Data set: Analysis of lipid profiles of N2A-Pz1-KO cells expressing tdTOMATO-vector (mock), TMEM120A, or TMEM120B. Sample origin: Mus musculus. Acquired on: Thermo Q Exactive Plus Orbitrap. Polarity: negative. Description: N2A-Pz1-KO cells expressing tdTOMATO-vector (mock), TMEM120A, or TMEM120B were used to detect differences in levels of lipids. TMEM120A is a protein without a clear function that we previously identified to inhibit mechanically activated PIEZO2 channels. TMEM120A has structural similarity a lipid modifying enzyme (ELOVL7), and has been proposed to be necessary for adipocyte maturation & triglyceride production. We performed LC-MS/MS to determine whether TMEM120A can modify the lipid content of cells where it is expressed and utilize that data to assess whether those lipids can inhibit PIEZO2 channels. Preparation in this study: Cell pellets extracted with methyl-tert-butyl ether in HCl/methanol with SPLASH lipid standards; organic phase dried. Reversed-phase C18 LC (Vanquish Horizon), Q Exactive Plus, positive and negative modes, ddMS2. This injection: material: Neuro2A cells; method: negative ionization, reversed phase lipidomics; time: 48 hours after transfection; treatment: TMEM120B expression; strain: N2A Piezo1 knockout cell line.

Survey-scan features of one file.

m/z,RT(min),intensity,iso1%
455.013,10.95,5.8e4,-
323.220,10.97,2.3e5,-
232.085,10.97,5.0e4,-
520.340,10.98,1.2e5,-
306.026,10.98,6.8e4,-
837.481,10.98,6.3e4,-
573.242,10.98,4.8e4,-
864.525,10.98,4.7e4,-
347.242,10.99,1.6e5,-
349.170,10.99,1.2e5,-
491.239,10.99,1.2e5,-
465.323,10.99,6.3e4,-
409.236,11.00,3.6e5,-
432.261,11.00,3.6e5,25
423.221,11.00,7.4e4,-
339.233,11.00,5.9e4,-
297.005,11.00,5.4e4,-
711.459,11.01,8.0e4,-
465.322,11.01,7.5e4,-
669.567,11.01,6.0e4,-
457.343,11.01,5.3e4,-
443.228,11.02,1.0e5,-
429.223,11.02,9.1e4,-
255.160,11.02,5.7e4,-
363.209,11.03,1.1e5,-
419.194,11.03,1.0e5,-
473.306,11.03,9.1e4,-
446.331,11.03,8.3e4,-
412.210,11.03,7.3e4,-
695.584,11.03,6.0e4,-
339.209,11.04,2.7e5,-
607.473,11.04,2.6e5,56
419.228,11.04,2.2e5,-
491.359,11.04,1.8e5,-
407.265,11.04,1.6e5,-
399.273,11.04,1.2e5,-
602.343,11.04,7.8e4,-
364.254,11.04,7.2e4,-
398.276,11.04,7.2e4,-
391.246,11.04,6.5e4,-
521.457,11.04,6.4e4,-
431.265,11.04,5.3e4,-
580.362,11.04,2.7e5,42
339.254,11.04,2.0e5,-
363.242,11.04,1.7e5,-
629.455,11.04,1.5e5,-
325.238,11.04,1.5e5,-
606.458,11.04,1.3e5,49
351.168,11.04,1.1e5,-
454.264,11.04,1.0e5,-
377.210,11.04,1.0e5,-
631.473,11.04,1.0e5,45
455.261,11.04,1.0e5,-
425.269,11.04,8.9e4,-
827.466,11.04,8.4e4,-
239.129,11.04,7.8e4,-
283.243,11.04,7.5e4,-
766.526,11.04,6.8e4,-
389.250,11.04,6.5e4,-
509.344,11.04,5.6e4,-
263.037,11.04,5.2e4,-
432.868,11.04,4.8e4,-
203.033,11.05,3.7e5,22
399.221,11.05,2.9e5,-
423.251,11.05,2.0e5,-
389.236,11.05,1.7e5,-
282.240,11.05,1.3e5,-
361.191,11.05,1.1e5,-
433.243,11.05,1.0e5,-
459.213,11.05,7.7e4,-
463.285,11.05,4.6e4,-
365.250,11.06,2.5e5,22
347.220,11.06,1.6e5,-
325.275,11.06,1.3e5,-
410.239,11.06,1.2e5,-
549.242,11.06,9.7e4,-
420.231,11.06,7.0e4,-
403.306,11.06,6.1e4,-
452.304,11.06,6.0e4,-
383.242,11.06,4.9e4,-
383.265,11.07,3.3e5,-
605.455,11.07,3.0e5,-
409.264,11.07,2.4e5,-
364.210,11.07,2.1e5,-
357.245,11.07,1.2e5,-
447.251,11.07,8.8e4,-
427.304,11.07,8.2e4,-
630.458,11.07,7.4e4,-
403.264,11.07,7.3e4,-
451.319,11.07,5.2e4,-
653.455,11.07,5.0e4,-
386.327,11.08,1.7e5,33
745.462,11.08,1.7e5,47
687.459,11.08,1.5e5,-
388.210,11.08,1.3e5,-
424.273,11.08,9.9e4,-
317.206,11.08,9.5e4,-
446.213,11.08,7.3e4,-
769.463,11.08,5.5e4,-
521.344,11.08,5.2e4,-
